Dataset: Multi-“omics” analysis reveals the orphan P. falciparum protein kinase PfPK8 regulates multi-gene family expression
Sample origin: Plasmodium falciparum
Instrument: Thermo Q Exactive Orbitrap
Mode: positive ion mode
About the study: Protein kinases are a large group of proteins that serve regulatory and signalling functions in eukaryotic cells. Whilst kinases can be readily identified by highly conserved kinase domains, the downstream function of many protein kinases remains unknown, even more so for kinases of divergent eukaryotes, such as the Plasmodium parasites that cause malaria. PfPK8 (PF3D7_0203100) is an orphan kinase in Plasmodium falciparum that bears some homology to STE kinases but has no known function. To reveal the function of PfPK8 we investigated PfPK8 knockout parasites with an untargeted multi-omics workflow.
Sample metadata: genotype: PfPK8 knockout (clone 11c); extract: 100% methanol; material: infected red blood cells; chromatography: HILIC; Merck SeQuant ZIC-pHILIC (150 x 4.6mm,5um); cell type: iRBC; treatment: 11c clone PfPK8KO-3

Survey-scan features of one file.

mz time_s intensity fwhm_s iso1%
719.897 278 6.5e5 6 -
620.211 278 6.0e5 8 -
231.123 278 3.3e5 11 -
171.112 278 2.7e5 8 -
187.133 278 2.7e5 6 -
101.071 278 2.1e5 6 -
89.842 279 7.1e5 10 -
268.191 279 6.6e5 5 -
577.517 279 5.5e5 6 -
791.563 279 3.9e5 6 -
705.444 279 3.3e5 8 -
189.892 279 2.0e5 7 -
171.101 280 7.2e5 7 -
122.096 280 6.2e5 7 -
464.126 280 5.4e5 4 -
280.263 280 5.0e5 25 -
244.190 281 6.1e5 6 -
215.128 281 4.5e5 13 -
213.112 281 2.7e5 5 -
761.734 282 1.0e6 7 -
481.348 282 6.6e5 7 -
739.511 282 3.2e5 6 -
87.511 283 1.0e6 7 -
508.376 283 9.8e5 16 -
1202.332 283 6.1e5 10 -
900.799 284 1.1e6 6 -
874.784 284 1.1e6 27 -
877.802 284 6.7e5 10 -
518.323 284 6.6e5 5 -
654.012 284 5.1e5 6 -
496.375 284 3.7e5 9 -
434.244 285 8.5e5 6 -
482.325 285 8.1e5 7 -
89.842 285 7.8e5 5 -
510.392 285 7.3e5 9 -
86.066 285 7.0e5 6 -
649.710 285 5.7e5 9 -
494.360 285 5.6e5 13 -
792.633 285 5.0e5 9 -
1174.792 285 4.7e5 9 -
